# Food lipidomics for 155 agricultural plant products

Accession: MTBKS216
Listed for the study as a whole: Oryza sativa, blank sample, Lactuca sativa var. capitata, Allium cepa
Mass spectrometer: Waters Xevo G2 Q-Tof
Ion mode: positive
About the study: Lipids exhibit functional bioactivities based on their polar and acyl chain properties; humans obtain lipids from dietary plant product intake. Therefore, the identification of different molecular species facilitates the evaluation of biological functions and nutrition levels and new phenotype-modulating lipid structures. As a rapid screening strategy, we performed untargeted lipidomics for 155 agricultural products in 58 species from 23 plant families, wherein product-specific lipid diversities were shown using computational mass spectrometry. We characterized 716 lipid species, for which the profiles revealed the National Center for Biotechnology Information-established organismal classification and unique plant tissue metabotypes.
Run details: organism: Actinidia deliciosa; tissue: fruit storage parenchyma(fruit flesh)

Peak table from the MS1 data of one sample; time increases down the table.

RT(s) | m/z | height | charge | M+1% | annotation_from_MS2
285 | 774.595 | 3.0e3 | 1 | 53 |
285 | 783.578 | 1.7e3 | - | - |
286 | 583.518 | 2.7e3 | - | - |
286 | 613.480 | 2.5e3 | - | - |
287 | 608.524 | 4.2e4 | 1 | 38 |
287 | 591.496 | 6.2e3 | 1 | 37 |
287 | 622.539 | 2.5e3 | - | - |
287 | 651.576 | 1.7e3 | - | - |
287 | 313.273 | 1.7e3 | - | - |
287 | 573.489 | 1.2e3 | - | - |
287 | 678.568 | 1.1e3 | - | - |
288 | 816.654 | 1.5e4 | 1 | 19 |
288 | 770.574 | 2.3e3 | 1 | 25 |
288 | 838.636 | 1.7e3 | - | - |
288 | 813.619 | 1.3e3 | - | - |
291 | 634.539 | 9.1e4 | 1 | 46 |
291 | 617.513 | 1.1e4 | 1 | 44 |
291 | 676.585 | 6.7e3 | 1 | 46 |
291 | 648.554 | 3.3e3 | 1 | 50 |
291 | 675.569 | 2.6e3 | - | - |
293 | 639.494 | 5.8e3 | 1 | 52 |
293 | 662.569 | 3.2e3 | 1 | 36 |
293 | 655.465 | 2.0e3 | - | - |
293 | 597.546 | 1.5e3 | - | - |
293 | 922.706 | 1.1e3 | - | - |
293 | 541.499 | 1.1e3 | - | - |
293 | 705.582 | 1.1e3 | - | - |
293 | 598.547 | 1.1e3 | - | - |
293 | 725.413 | 1.0e3 | 1 | 30 |
294 | 599.499 | 2.7e3 | 1 | 33 |
294 | 662.558 | 1.5e3 | - | - |
294 | 339.285 | 1.3e3 | - | - |
294 | 704.577 | 1.2e3 | - | - |
294 | 690.503 | 1.1e3 | - | - |
295 | 610.187 | 2.3e3 | 1 | 58 |
295 | 649.550 | 1.4e3 | - | - |
296 | 430.379 | 1.2e3 | - | - |
298 | 800.620 | 1.2e3 | - | - |
298 | 789.618 | 8.6e3 | 1 | 28 |
298 | 660.557 | 2.0e3 | - | - |
298 | 429.373 | 1.8e3 | - | - |
299 | 798.638 | 2.0e3 | 1 | 63 |
299 | 926.736 | 1.2e3 | - | - |
300 | 788.613 | 2.0e4 | - | - | PC 36:1, C44H86NO8P [M+H]+
301 | 714.499 | 1.1e3 | - | - |
302 | 756.548 | 1.2e3 | - | - |
302 | 830.670 | 9.9e3 | 1 | 50 |
302 | 814.642 | 2.0e3 | - | - |
303 | 721.505 | 6.4e3 | - | - |
303 | 852.653 | 2.1e3 | 1 | 59 |
303 | 723.515 | 1.9e3 | - | - |
303 | 750.524 | 1.4e3 | - | - |
303 | 313.271 | 1.2e3 | - | - |
303 | 694.501 | 1.1e3 | - | - |
304 | 663.451 | 3.1e4 | 1 | 50 | Tris(2,4-di-tert-butylphenyl)phosphate, C42H63O4P [M+H]+
304 | 610.538 | 1.6e4 | 1 | 46 | DG 34:2, C37H68O5 [M+NH4]+
304 | 680.478 | 6.4e3 | 1 | 44 |
304 | 722.517 | 6.0e3 | 1 | 36 |
304 | 652.583 | 2.5e3 | - | - |
304 | 575.499 | 1.7e3 | - | - |
304 | 694.492 | 1.1e3 | - | - |
304 | 612.553 | 1.1e3 | - | - |
304 | 815.632 | 1.1e3 | - | - |
304 | 624.551 | 1.1e3 | 1 | 59 |
304 | 615.502 | 1.0e3 | - | - |
306 | 615.492 | 1.8e3 | - | - |
307 | 894.696 | 2.1e3 | 1 | 53 |
308 | 814.628 | 1.8e3 | 1 | 51 |
309 | 565.563 | 8.7e3 | 1 | 42 |
309 | 678.598 | 5.3e3 | 1 | 47 |
309 | 706.586 | 1.3e3 | - | - |
309 | 636.553 | 6.0e4 | 1 | 47 | DG 36:3, C39H70O5 [M+NH4]+
309 | 641.510 | 5.8e3 | 1 | 47 |
309 | 601.515 | 4.3e3 | 1 | 40 |
309 | 619.527 | 4.3e3 | 1 | 45 |
309 | 339.289 | 2.9e3 | - | - |
309 | 664.586 | 2.9e3 | 1 | 39 |
309 | 337.273 | 2.4e3 | 1 | 29 |
309 | 677.577 | 2.0e3 | - | - |
309 | 665.582 | 1.6e3 | - | - |
309 | 657.478 | 1.4e3 | 1 | 55 |
310 | 650.574 | 3.0e3 | 1 | 47 |
310 | 706.615 | 1.7e3 | - | - |
310 | 657.488 | 1.6e3 | - | - |
310 | 651.570 | 1.4e3 | - | - |
312 | 885.549 | 7.7e3 | 1 | 68 |
312 | 654.602 | 1.4e3 | 1 | 40 |
313 | 865.524 | 1.2e3 | 1 | 38 |
315 | 391.283 | 1.4e3 | - | - |
315 | 802.627 | 1.1e3 | - | - |
316 | 677.583 | 1.2e3 | - | - |
317 | 844.684 | 2.4e4 | 1 | 52 | C48H93NO10 [M+H]+
317 | 682.632 | 2.7e3 | 1 | 33 |
317 | 866.667 | 3.7e3 | 1 | 63 |
317 | 870.701 | 1.8e3 | 1 | 49 |
319 | 662.570 | 4.7e3 | 1 | 51 |
322 | 567.522 | 5.1e3 | 1 | 37 |
322 | 684.202 | 2.6e3 | 1 | 55 |
323 | 788.618 | 2.4e3 | - | - |
323 | 626.577 | 1.9e3 | - | - |
323 | 149.930 | 1.1e3 | - | - |
323 | 617.508 | 2.3e3 | 1 | 48 |
324 | 654.597 | 3.3e3 | 1 | 36 |
324 | 313.272 | 2.4e3 | 1 | 16 |
324 | 577.515 | 2.1e3 | - | - |
324 | 595.528 | 1.3e3 | - | - |
324 | 612.553 | 1.6e4 | 1 | 38 | DG 34:1, C37H70O5 [M+NH4]+
324 | 595.522 | 1.8e3 | - | - |
326 | 826.673 | 3.6e3 | 1 | 58 |
326 | 668.613 | 1.7e3 | - | - |
327 | 848.653 | 1.4e3 | - | - |
328 | 708.605 | 1.2e3 | - | - |
329 | 638.568 | 4.2e4 | 1 | 44 | DG 36:2, C39H72O5 [M+NH4]+
329 | 680.614 | 4.9e3 | 1 | 47 |
329 | 652.583 | 2.9e3 | 1 | 35 |
329 | 603.533 | 2.7e3 | 1 | 39 |
329 | 679.597 | 1.3e3 | - | - |
329 | 1264.063 | 1.1e3 | 1 | 76 |
329 | 339.286 | 6.0e3 | 1 | 26 |
329 | 621.543 | 3.9e3 | 1 | 40 |
329 | 643.523 | 3.7e3 | 1 | 51 |
329 | 659.497 | 1.1e3 | - | - |
330 | 666.597 | 2.6e3 | - | - |
331 | 696.647 | 1.2e3 | - | - |
331 | 881.691 | 1.2e3 | - | - |
331 | 884.732 | 1.1e3 | - | - |
331 | 858.699 | 1.0e4 | 1 | 51 | C49H95NO10 [M+H]+
332 | 930.787 | 1.2e3 | - | - |
333 | 852.669 | 3.6e3 | 1 | 51 |
333 | 880.684 | 2.0e3 | - | - |
334 | 950.727 | 1.4e3 | - | - |
335 | 963.742 | 2.2e3 | - | - |
335 | 950.745 | 1.4e3 | - | - |
335 | 927.665 | 1.2e3 | - | - |
336 | 922.711 | 1.5e4 | 1 | 61 |
336 | 964.749 | 3.2e3 | 1 | 64 |
336 | 963.734 | 2.3e3 | - | - |
336 | 951.736 | 1.1e3 | - | - |
337 | 664.582 | 3.1e3 | - | - |
339 | 906.717 | 1.2e4 | 1 | 62 |
339 | 947.747 | 2.4e3 | - | - |
339 | 871.687 | 2.3e3 | - | - |
340 | 854.686 | 3.1e4 | 1 | 56 | C53H92NO7+
340 | 859.643 | 3.4e3 | - | - |
340 | 948.759 | 2.3e3 | - | - |
340 | 947.738 | 1.9e3 | - | - |
341 | 682.634 | 3.8e3 | 1 | 29 |
341 | 840.690 | 1.9e3 | 1 | 83 |
342 | 683.634 | 1.2e3 | 1 | 25 |
344 | 874.736 | 1.2e3 | - | - |
345 | 898.730 | 1.2e3 | - | - |
345 | 872.718 | 9.6e3 | 1 | 57 |
345 | 894.700 | 2.4e3 | 1 | 55 |
346 | 784.583 | 1.1e3 | - | - |
347 | 887.679 | 1.1e3 | - | - |
347 | 904.705 | 3.0e3 | 1 | 75 |
347 | 1024.822 | 1.3e3 | 1 | 58 |
347 | 922.753 | 1.1e3 | - | - |
348 | 908.734 | 2.3e4 | 1 | 62 |
348 | 950.774 | 5.1e3 | - | - |
348 | 949.760 | 3.8e3 | - | - |
348 | 913.685 | 1.3e3 | 1 | 71 |
348 | 842.687 | 1.1e3 | - | - |
348 | 936.756 | 1.6e3 | - | - |
349 | 887.563 | 1.0e3 | - | - |
350 | 830.692 | 1.9e3 | - | - |
350 | 832.690 | 1.3e3 | - | - |
351 | 854.691 | 3.8e3 | 1 | 49 |
351 | 882.720 | 2.2e3 | 1 | 63 |
351 | 830.678 | 1.9e3 | - | - |
351 | 965.754 | 1.5e3 | - | - |
352 | 924.730 | 8.2e3 | 1 | 64 |
352 | 966.774 | 1.7e3 | - | - |
352 | 684.651 | 1.1e3 | - | - |
353 | 682.630 | 1.3e3 | - | - |
354 | 640.585 | 1.0e4 | 1 | 39 | DG 36:1, C39H74O5 [M+NH4]+
354 | 520.296 | 6.9e3 | 1 | 21 |
354 | 758.226 | 2.4e3 | - | - |
354 | 760.212 | 1.6e3 | 1 | 36 |
355 | 517.294 | 2.3e4 | 1 | 33 |
355 | 906.714 | 1.4e3 | - | - |
356 | 874.702 | 1.8e3 | - | - |
357 | 666.605 | 4.1e3 | - | - |
357 | 856.702 | 2.7e4 | 1 | 51 | C53H94NO7+
357 | 397.374 | 1.3e3 | - | - |
358 | 861.658 | 3.1e3 | 1 | 54 |
358 | 696.657 | 1.1e3 | - | - |
359 | 886.737 | 2.4e3 | 1 | 40 |
359 | 887.727 | 1.5e3 | - | - |
362 | 698.255 | 1.1e3 | - | - |
362 | 818.681 | 1.1e3 | - | - |
362 | 927.751 | 1.4e3 | - | - |
362 | 835.648 | 1.2e3 | - | - |
363 | 830.687 | 4.2e3 | - | - |
363 | 886.754 | 1.4e3 | - | - |
363 | 953.795 | 1.1e3 | 1 | 57 |
363 | 831.689 | 3.1e3 | 1 | 35 |
363 | 882.723 | 1.0e3 | 1 | 65 |
364 | 910.750 | 1.1e4 | 1 | 60 | C57H100NO7+
364 | 952.792 | 2.3e3 | - | - |
